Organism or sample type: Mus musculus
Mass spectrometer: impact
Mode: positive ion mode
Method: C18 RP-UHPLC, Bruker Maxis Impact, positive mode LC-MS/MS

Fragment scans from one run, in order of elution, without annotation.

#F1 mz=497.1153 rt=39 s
strong (>30%): 136.061
medium (5-30%): 177.033 437.150 293.096 348.070 428.034 231.043 137.065 261.130 334.128 159.058 184.094
weak (<5%): 341.095 175.054 275.084 131.041 335.082 464.129 439.151 259.114 97.030 204.040 349.076 291.068 292.092 178.036 258.063

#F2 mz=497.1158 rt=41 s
strong (>30%): 136.061
medium (5-30%): 437.154 177.033 428.038 130.048 231.043 348.069 137.063 261.127 293.100 184.096 334.126
weak (<5%): 335.087 439.149 341.091 131.045 349.072 259.109 288.064 142.085 306.072 132.047 275.091 330.066 191.028 294.099 252.079 263.076

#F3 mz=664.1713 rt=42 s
strong (>30%): 566.194 437.152
medium (5-30%): 664.172 567.198 293.098 438.155 177.032 568.194 535.130 439.150 231.043 548.185 259.111 491.164 622.027 503.163 261.127 335.085
weak (<5%): 184.096 589.141 325.100 359.105 254.063 357.088 419.141 306.078 294.100 288.065 159.059 295.096 464.125 569.197 175.055 537.127 549.187

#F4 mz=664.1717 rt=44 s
strong (>30%): 566.194 437.152
medium (5-30%): 293.099 567.197 664.170 177.032 438.155 568.195 535.130 259.112 231.043 439.149 184.097 548.185 491.163 261.127 622.029 503.162 335.084
weak (<5%): 306.073 589.139 325.100 288.065 419.143 357.086 536.132 254.061 294.103 175.053 159.057 359.100

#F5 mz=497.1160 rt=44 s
strong (>30%): 136.061
medium (5-30%): 177.032 348.071 437.150 293.099 261.127 428.039 130.049 137.063 159.059
weak (<5%): 142.086 335.086 231.044 438.155 292.093 175.055 334.125 349.070 259.109 184.094 131.046 178.035 254.066 294.099 213.122 177.066 330.058 341.088 243.040

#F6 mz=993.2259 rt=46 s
strong (>30%): 566.195 993.222 464.127
medium (5-30%): 437.153 567.198 646.162 568.189 348.069 306.077 465.130 250.093 159.057 177.033 419.107 517.114 548.186 136.060
weak (<5%): 438.155 335.085 341.091 647.154 864.189 466.125 503.164 648.159 293.100 858.161 664.162 569.202 601.138 663.212 259.110 491.170 662.220 178.034 175.050

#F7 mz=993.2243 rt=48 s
strong (>30%): 566.194 993.221
medium (5-30%): 567.197 464.126 437.152 646.165 568.194 250.091 306.077 647.156 348.069 864.180 177.032 159.058 548.184 419.108 465.134
weak (<5%): 293.098 136.062 438.150 517.120 503.158 439.146 466.127 569.197 865.173 335.080 446.119 662.214 491.162 601.143 840.139

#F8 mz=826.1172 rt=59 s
strong (>30%): 622.029
medium (5-30%): 188.070 623.033 205.097
weak (<5%): 189.074 146.061 624.031

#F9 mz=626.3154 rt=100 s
strong (>30%): 623.032
medium (5-30%): 624.033 541.008 622.028
weak (<5%): 478.988 559.020 542.013 540.008 456.988 476.996

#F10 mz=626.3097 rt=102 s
strong (>30%): 623.032
medium (5-30%): 624.033 541.011 478.994
weak (<5%): 622.027 559.015 626.317 540.008 476.993 394.974 477.989

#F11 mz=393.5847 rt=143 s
strong (>30%): 136.061
medium (5-30%): 243.088 341.125 359.136 178.073 232.084 216.075
weak (<5%): 342.132 137.059 97.030 323.115 334.095 98.985 172.086 214.076 244.088 84.045 159.091 348.075

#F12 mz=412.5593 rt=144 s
strong (>30%): 136.061
medium (5-30%): 397.021 335.063 359.069 154.942 137.061 136.932
weak (<5%): 178.941 348.066 173.012 172.949

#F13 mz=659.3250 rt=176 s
strong (>30%): 230.113
medium (5-30%): 231.115 459.184 213.087 259.102 388.149 136.074 70.066 129.102 398.206
weak (<5%): 133.061 169.097 301.151 460.183 199.072 256.094 462.268 274.105 630.355 200.139 84.081 370.136 343.121 360.151 352.125 318.145 441.211

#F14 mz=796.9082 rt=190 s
strong (>30%): 796.906 505.277
medium (5-30%): 459.185 673.366 388.146 212.104 294.182 259.104 129.101 506.276 488.252 674.365 700.363 147.109
weak (<5%): 256.094 441.211 408.225 460.187 359.172 199.072 576.314 200.138 274.104 787.902 701.369 757.388 788.398 136.075 295.186 370.136 360.157 570.254 462.273 568.317 130.087 380.190

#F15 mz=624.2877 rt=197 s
strong (>30%): 622.029
medium (5-30%): 540.005
weak (<5%): 477.988 558.016 393.971 475.992 455.990

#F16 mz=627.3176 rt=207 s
strong (>30%): 624.034 627.322
medium (5-30%): 542.011 625.039 86.097 84.080 129.104 184.072 110.072
weak (<5%): 623.043 525.275 141.102 136.078

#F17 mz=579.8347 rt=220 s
strong (>30%): 285.155 384.222 529.312 339.203 169.097 256.128 228.135 186.123 438.272 305.162 86.096 356.231 577.214 483.293 214.117 141.100 143.116 157.095 211.144 270.180 327.204
medium (5-30%): 129.101 578.207 120.081 171.110 385.229 211.104 322.183 337.192 338.692 455.306 187.108 226.119 136.075 240.134 530.310

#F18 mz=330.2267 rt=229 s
strong (>30%): 109.102 330.227
medium (5-30%): 127.111 144.100 149.059 85.027

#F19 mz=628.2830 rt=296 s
strong (>30%): 538.251 556.259 539.256
medium (5-30%): 557.263 540.254
weak (<5%): 625.035 464.278 558.263 520.247 541.263

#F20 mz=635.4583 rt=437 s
strong (>30%): 373.227 355.216
medium (5-30%): 374.230 635.457 321.241 337.204 356.219 375.236 633.322 335.222
weak (<5%): 339.221

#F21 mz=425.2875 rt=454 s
strong (>30%): 425.288
medium (5-30%): 365.194 357.234
weak (<5%): 321.213 355.217 422.784 281.134 331.210 337.207 239.045 339.220 366.198 221.033

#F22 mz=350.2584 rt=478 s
strong (>30%): 331.216 313.204
medium (5-30%): 149.011 131.000 223.049 295.195 167.023 112.028 314.206 332.218 231.142 313.277 121.032 112.991
weak (<5%): 136.061 98.976 296.195 153.006 95.085 109.102 333.208 99.022 239.234 93.023 85.103 171.016

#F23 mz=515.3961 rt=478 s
strong (>30%): 350.258 350.760 231.142 331.216 223.049 387.243
medium (5-30%): 313.205 112.027 405.252 351.260 149.011 240.149 295.196 388.245 332.220 131.002 121.032 313.274
weak (<5%): 167.022 349.229 239.235 369.228 406.258 359.265 314.206 224.053 351.763 314.275 95.087 203.128 232.144

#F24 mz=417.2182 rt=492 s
strong (>30%): 325.217
medium (5-30%): 326.221
weak (<5%): 98.974 327.223 175.115 399.186 309.187

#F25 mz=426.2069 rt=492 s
strong (>30%): 325.216
medium (5-30%): 326.221 338.096 340.102 342.097
weak (<5%): 339.095 397.143 358.074 341.099 327.223 269.151 395.124 261.147

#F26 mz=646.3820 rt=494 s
strong (>30%): 217.122 325.217 261.148
medium (5-30%): 161.059 326.218 175.108 218.126 262.155 177.090
weak (<5%): 327.210 205.087

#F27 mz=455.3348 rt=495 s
strong (>30%): 455.331
medium (5-30%): 453.320

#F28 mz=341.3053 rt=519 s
strong (>30%): 341.306
medium (5-30%): 285.278 95.085 85.101 81.070 109.100 123.117 71.087 97.100 93.072 303.292
weak (<5%): 89.059

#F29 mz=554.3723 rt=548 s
strong (>30%): 554.371 551.632
medium (5-30%): 552.629 552.331
weak (<5%): 551.410 551.328

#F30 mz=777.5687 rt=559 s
strong (>30%): 777.568
medium (5-30%): 777.458

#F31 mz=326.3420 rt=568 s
strong (>30%): 326.342
medium (5-30%): 233.899 251.911 102.091 261.895 228.893 238.881 148.962 115.963 235.895 88.077
weak (<5%): 215.891 116.973 230.888 192.870 210.883 240.877 256.886 243.884

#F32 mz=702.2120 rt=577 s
strong (>30%): 355.070 223.063 299.062 359.030 356.070
medium (5-30%): 371.100 285.009 357.066 429.089 360.033 225.043 300.064 281.049 341.019 361.030 373.107 301.061 445.122 267.000 167.057 73.047 297.085 286.009 91.057 372.102 358.069

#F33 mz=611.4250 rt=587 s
strong (>30%): 611.424
weak (<5%): 283.260

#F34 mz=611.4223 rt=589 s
strong (>30%): 611.424

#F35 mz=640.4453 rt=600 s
strong (>30%): 640.444
weak (<5%): 639.409

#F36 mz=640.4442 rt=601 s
strong (>30%): 640.444
weak (<5%): 640.671

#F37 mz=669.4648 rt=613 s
strong (>30%): 669.466
